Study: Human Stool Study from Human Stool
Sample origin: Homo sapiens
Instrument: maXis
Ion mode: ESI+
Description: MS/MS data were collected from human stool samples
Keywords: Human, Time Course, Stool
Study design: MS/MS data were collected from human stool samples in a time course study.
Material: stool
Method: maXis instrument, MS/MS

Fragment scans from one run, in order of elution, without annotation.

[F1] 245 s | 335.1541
120.082: 1.000;
129.126: 0.276;
136.075: 0.409;
138.042: 0.333;
139.981: 0.270;
143.120: 0.638;
161.063: 0.509;
166.085: 0.588;
181.058: 0.346;
183.078: 0.286;
188.067: 0.357;
189.047: 0.572;
205.091: 0.328;
207.052: 0.373;
233.072: 0.641;
247.107: 0.297;
251.076: 0.331;
276.136: 0.297;
277.096: 0.286;
305.155: 0.331;
313.134: 0.302;
335.155: 0.302

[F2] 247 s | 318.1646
101.073: 0.435;
107.084: 0.471;
113.106: 0.399;
120.085: 0.617;
129.100: 0.694;
142.066: 0.383;
145.016: 0.477;
157.112: 0.389;
159.091: 1.000;
161.068: 0.430;
161.972: 0.373;
167.048: 0.373;
168.999: 0.560;
170.053: 0.565;
170.086: 0.415;
189.048: 0.575;
201.118: 0.435;
204.141: 0.409;
207.110: 0.466;
213.054: 0.415;
214.106: 0.399;
215.000: 0.404

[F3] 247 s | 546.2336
103.040: 0.077;
136.076: 0.093;
157.051: 0.054;
187.107: 0.135;
187.140: 0.056;
201.122: 0.054;
215.139: 0.069;
225.076: 0.236;
229.152: 0.058;
289.070: 0.062;
333.097: 0.342;
334.104: 0.065;
351.088: 0.134;
383.112: 0.094;
411.109: 0.233;
412.111: 0.097;
413.120: 0.059;
427.141: 0.061;
455.134: 0.053;
487.159: 1.000;
488.163: 0.341;
546.234: 0.243

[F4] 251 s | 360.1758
99.044: 0.178;
120.080: 0.178;
129.103: 0.136;
131.074: 0.160;
181.046: 0.150;
187.108: 0.128;
189.044: 0.161;
199.179: 0.264;
200.186: 0.133;
207.052: 0.156;
208.117: 0.148;
216.077: 0.132;
226.121: 0.136;
245.191: 0.149;
256.196: 0.149;
261.128: 0.271;
287.148: 0.185;
303.141: 0.166;
331.173: 0.294;
347.164: 0.235;
358.233: 0.177;
360.175: 1.000

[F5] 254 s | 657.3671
129.103: 0.008;
133.091: 0.010;
164.070: 0.006;
175.108: 0.007;
200.139: 0.008;
215.137: 0.011;
227.172: 0.005;
229.155: 0.008;
243.109: 0.006;
268.156: 0.005;
311.176: 0.006;
331.164: 0.010;
347.156: 0.018;
361.214: 0.005;
379.083: 0.006;
432.225: 0.010;
442.263: 0.006;
487.798: 0.006;
654.337: 0.006;
655.278: 0.005;
655.338: 0.007;
657.368: 1.000

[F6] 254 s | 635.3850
110.071: 0.165;
120.081: 0.208;
129.102: 0.170;
133.086: 0.691;
164.070: 0.225;
175.094: 0.171;
177.112: 1.000;
182.084: 0.287;
187.111: 0.157;
201.131: 0.167;
207.118: 0.171;
213.090: 0.167;
229.155: 0.375;
233.163: 0.224;
238.133: 0.202;
259.106: 0.157;
265.158: 0.164;
291.166: 0.188;
293.158: 0.177;
309.169: 0.170;
347.164: 0.173;
359.168: 0.167

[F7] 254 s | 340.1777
110.068: 0.458;
111.043: 0.560;
120.080: 0.556;
122.059: 0.769;
133.087: 0.486;
134.096: 1.000;
136.077: 0.514;
157.103: 0.384;
160.093: 0.421;
164.072: 0.495;
175.094: 0.486;
178.097: 0.366;
181.107: 0.431;
201.068: 0.403;
216.140: 0.380;
233.064: 0.449;
255.115: 0.759;
282.805: 0.370;
284.186: 0.472;
290.014: 0.421;
322.145: 0.444;
338.171: 0.583

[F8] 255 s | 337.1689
107.051: 0.301;
110.076: 0.269;
112.087: 0.440;
120.082: 0.430;
132.078: 0.367;
133.084: 0.254;
134.099: 0.320;
136.074: 1.000;
145.017: 0.325;
161.066: 0.335;
164.070: 0.875;
170.061: 0.232;
173.123: 0.249;
189.047: 0.474;
197.114: 0.227;
207.058: 0.665;
210.113: 0.254;
218.105: 0.325;
227.108: 0.279;
233.069: 0.709;
277.100: 0.474;
337.171: 0.345

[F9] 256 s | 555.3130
120.078: 0.146;
129.102: 0.215;
157.134: 0.127;
171.113: 0.196;
176.100: 0.145;
199.179: 0.188;
200.141: 0.269;
207.119: 0.156;
215.138: 0.189;
216.143: 0.142;
217.120: 0.461;
227.176: 0.301;
228.130: 0.172;
229.154: 1.000;
230.157: 0.316;
277.108: 0.140;
284.120: 0.180;
313.178: 0.128;
337.186: 0.181;
350.140: 0.154;
412.204: 0.144;
495.238: 0.128

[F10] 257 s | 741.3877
133.086: 0.007;
136.073: 0.006;
155.072: 0.007;
177.110: 0.005;
187.107: 0.006;
215.139: 0.006;
741.388: 1.000

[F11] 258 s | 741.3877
133.089: 0.007;
186.123: 0.006;
526.293: 0.005;
741.389: 1.000

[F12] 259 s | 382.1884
99.045: 0.084;
120.080: 0.672;
139.050: 0.106;
155.068: 0.136;
183.147: 0.107;
191.117: 0.133;
192.104: 0.099;
199.105: 0.088;
227.117: 0.119;
231.048: 0.086;
240.103: 0.090;
259.083: 0.101;
260.116: 0.093;
287.146: 0.108;
305.137: 0.105;
305.162: 0.096;
347.173: 0.158;
348.166: 0.089;
349.183: 0.141;
361.180: 0.087;
379.683: 0.193;
382.189: 1.000

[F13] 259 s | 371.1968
99.045: 0.513;
110.073: 0.406;
120.080: 1.000;
121.083: 0.271;
136.074: 0.369;
137.054: 0.507;
166.087: 0.329;
170.052: 0.317;
177.105: 0.282;
178.080: 0.294;
183.110: 0.294;
183.147: 0.337;
195.153: 0.585;
213.124: 0.271;
259.116: 0.320;
261.129: 0.435;
303.142: 0.389;
305.158: 0.605;
306.156: 0.288;
331.175: 0.354;
332.986: 0.268;
347.165: 0.715

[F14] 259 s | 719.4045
99.044: 0.191;
117.092: 0.109;
133.085: 0.361;
136.078: 0.130;
155.071: 0.330;
157.134: 0.106;
173.080: 0.103;
177.113: 0.313;
195.119: 0.111;
199.093: 0.093;
215.088: 0.091;
229.151: 0.239;
243.084: 0.137;
259.114: 0.093;
287.145: 0.107;
287.167: 0.106;
359.162: 0.106;
407.184: 0.103;
411.189: 0.088;
430.223: 0.103;
500.282: 0.097;
717.364: 1.000

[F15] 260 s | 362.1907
96.092: 0.203;
105.934: 0.196;
111.040: 0.311;
139.123: 0.194;
149.014: 0.257;
160.058: 0.196;
188.066: 0.216;
197.127: 0.211;
203.128: 0.194;
212.104: 0.292;
233.066: 0.284;
245.134: 0.206;
247.122: 0.248;
263.120: 0.262;
269.132: 0.203;
272.124: 0.218;
294.170: 0.196;
322.130: 0.208;
339.223: 0.206;
359.681: 0.282;
360.171: 0.270;
362.189: 1.000

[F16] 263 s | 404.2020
99.045: 0.067;
120.083: 0.053;
159.091: 0.047;
173.078: 0.045;
226.092: 0.040;
237.118: 0.040;
261.100: 0.046;
261.128: 0.062;
262.102: 0.049;
263.139: 0.060;
303.142: 0.072;
304.144: 0.040;
305.158: 0.080;
347.165: 0.106;
349.180: 0.073;
350.190: 0.040;
375.200: 0.073;
391.189: 0.072;
393.208: 0.068;
401.198: 0.041;
401.694: 0.052;
404.201: 1.000

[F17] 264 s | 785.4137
125.064: 0.006;
155.069: 0.011;
173.087: 0.005;
261.131: 0.006;
333.170: 0.005;
785.414: 1.000

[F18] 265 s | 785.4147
111.042: 0.007;
129.064: 0.006;
133.087: 0.012;
177.112: 0.007;
212.103: 0.007;
213.125: 0.006;
228.131: 0.006;
261.127: 0.005;
302.118: 0.007;
312.248: 0.005;
357.195: 0.005;
361.201: 0.006;
366.237: 0.005;
397.178: 0.005;
443.249: 0.005;
444.239: 0.006;
569.319: 0.007;
616.753: 0.005;
618.186: 0.006;
729.369: 0.007;
767.035: 0.005;
785.414: 1.000

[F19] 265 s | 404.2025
110.074: 0.141;
120.080: 0.136;
126.091: 0.070;
132.082: 0.096;
133.089: 0.070;
136.075: 0.135;
177.110: 0.075;
185.087: 0.072;
237.138: 0.071;
263.137: 0.072;
277.097: 0.073;
287.145: 0.072;
305.156: 0.082;
347.168: 0.080;
349.191: 0.106;
375.197: 0.100;
379.682: 0.094;
393.210: 0.104;
401.189: 0.131;
401.683: 0.165;
402.203: 0.079;
404.201: 1.000

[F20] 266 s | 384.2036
120.081: 0.358;
129.056: 0.170;
133.085: 0.347;
136.076: 0.176;
144.079: 0.144;
148.076: 0.271;
161.065: 0.151;
166.084: 0.200;
176.068: 0.156;
176.105: 0.195;
177.113: 0.219;
185.077: 0.154;
208.095: 0.154;
210.121: 0.192;
233.071: 0.175;
240.118: 0.290;
259.141: 0.195;
270.141: 0.180;
295.162: 0.160;
381.694: 0.161;
382.166: 0.192;
384.205: 1.000

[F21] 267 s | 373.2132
120.082: 0.870;
122.068: 0.406;
123.081: 0.686;
129.103: 0.435;
133.085: 1.000;
144.076: 0.372;
150.040: 0.552;
159.082: 0.360;
170.059: 0.720;
177.115: 0.958;
195.147: 0.402;
199.177: 0.640;
201.115: 0.456;
217.100: 0.410;
227.172: 0.406;
229.121: 0.494;
229.158: 0.502;
255.112: 0.444;
275.152: 0.376;
321.152: 0.469;
371.180: 0.385;
371.204: 0.452

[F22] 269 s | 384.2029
120.080: 0.494;
123.080: 0.331;
124.077: 0.347;
130.064: 0.319;
136.077: 0.275;
140.106: 0.422;
152.072: 0.394;
162.091: 0.347;
166.089: 0.425;
170.116: 0.488;
182.081: 0.334;
188.066: 0.275;
201.125: 0.356;
217.068: 0.309;
240.119: 0.381;
242.193: 0.303;
269.123: 0.344;
297.120: 0.344;
299.215: 0.288;
302.166: 0.272;
351.147: 0.294;
384.203: 1.000

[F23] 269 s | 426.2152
99.045: 0.027;
111.046: 0.042;
120.082: 0.049;
133.087: 0.038;
174.073: 0.027;
210.117: 0.040;
261.129: 0.031;
287.144: 0.032;
303.142: 0.037;
305.157: 0.047;
331.172: 0.050;
347.165: 0.046;
349.180: 0.040;
375.197: 0.058;
391.191: 0.054;
392.191: 0.029;
393.204: 0.034;
423.211: 0.065;
423.710: 0.058;
424.206: 0.041;
424.248: 0.030;
426.214: 1.000

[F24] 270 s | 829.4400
99.047: 0.011;
120.079: 0.008;
133.087: 0.012;
134.093: 0.007;
137.061: 0.006;
177.110: 0.014;
182.073: 0.009;
187.108: 0.010;
199.102: 0.007;
217.132: 0.007;
284.195: 0.008;
285.153: 0.008;
305.149: 0.007;
340.188: 0.009;
351.160: 0.007;
484.261: 0.007;
565.309: 0.007;
669.835: 0.008;
798.315: 0.007;
826.498: 0.007;
827.707: 0.007;
829.441: 1.000

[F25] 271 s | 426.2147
99.045: 0.082;
110.074: 0.069;
120.082: 0.059;
133.085: 0.057;
136.075: 0.110;
137.066: 0.063;
141.106: 0.061;
152.057: 0.074;
155.083: 0.107;
163.037: 0.061;
185.129: 0.071;
217.130: 0.059;
251.083: 0.088;
261.123: 0.071;
269.191: 0.056;
349.186: 0.091;
391.187: 0.059;
391.209: 0.080;
393.208: 0.066;
419.223: 0.080;
423.705: 0.082;
426.215: 1.000

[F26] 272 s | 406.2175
99.045: 0.068;
110.073: 0.075;
120.080: 0.185;
122.066: 0.089;
129.106: 0.072;
133.087: 0.104;
136.077: 0.130;
144.080: 0.082;
145.025: 0.073;
173.078: 0.068;
177.111: 0.109;
200.076: 0.068;
223.120: 0.075;
245.127: 0.070;
251.078: 0.116;
260.082: 0.068;
277.090: 0.071;
291.084: 0.070;
403.220: 0.083;
403.709: 0.106;
404.198: 0.241;
406.217: 1.000

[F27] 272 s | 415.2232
120.082: 0.938;
129.101: 0.614;
136.074: 0.617;
143.120: 0.404;
144.076: 0.412;
159.090: 0.448;
167.085: 0.344;
170.063: 0.338;
171.112: 0.418;
183.116: 0.416;
199.179: 0.386;
255.144: 0.335;
261.129: 0.564;
294.151: 0.341;
303.143: 0.323;
305.159: 0.632;
331.169: 0.427;
347.166: 0.338;
349.180: 1.000;
364.231: 0.377;
391.194: 0.398;
393.204: 0.558

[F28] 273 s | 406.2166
110.070: 0.119;
111.043: 0.109;
120.080: 0.124;
129.106: 0.078;
136.072: 0.114;
144.076: 0.098;
150.091: 0.159;
170.059: 0.086;
177.110: 0.114;
185.165: 0.089;
209.133: 0.079;
227.114: 0.081;
229.127: 0.082;
245.122: 0.127;
253.115: 0.082;
262.100: 0.091;
263.139: 0.088;
339.211: 0.075;
365.136: 0.079;
391.738: 0.075;
404.193: 0.113;
406.218: 1.000

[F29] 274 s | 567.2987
129.103: 0.048;
159.092: 0.033;
173.088: 0.032;
217.103: 0.043;
229.154: 0.036;
231.173: 0.042;
233.067: 0.047;
261.130: 0.065;
305.156: 0.069;
306.156: 0.036;
349.180: 0.071;
393.206: 0.056;
437.233: 0.043;
438.235: 0.057;
481.268: 0.040;
521.254: 0.030;
542.284: 0.065;
542.783: 0.050;
564.290: 0.136;
564.790: 0.181;
565.291: 0.113;
567.298: 1.000

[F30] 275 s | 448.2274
99.046: 0.024;
120.085: 0.023;
136.077: 0.034;
144.077: 0.023;
189.046: 0.024;
200.139: 0.022;
233.068: 0.036;
245.185: 0.029;
277.094: 0.025;
347.162: 0.042;
349.185: 0.030;
375.194: 0.026;
391.193: 0.043;
393.209: 0.053;
419.224: 0.032;
435.218: 0.050;
437.237: 0.040;
445.218: 0.029;
445.721: 0.042;
446.224: 0.025;
446.325: 0.031;
448.228: 1.000
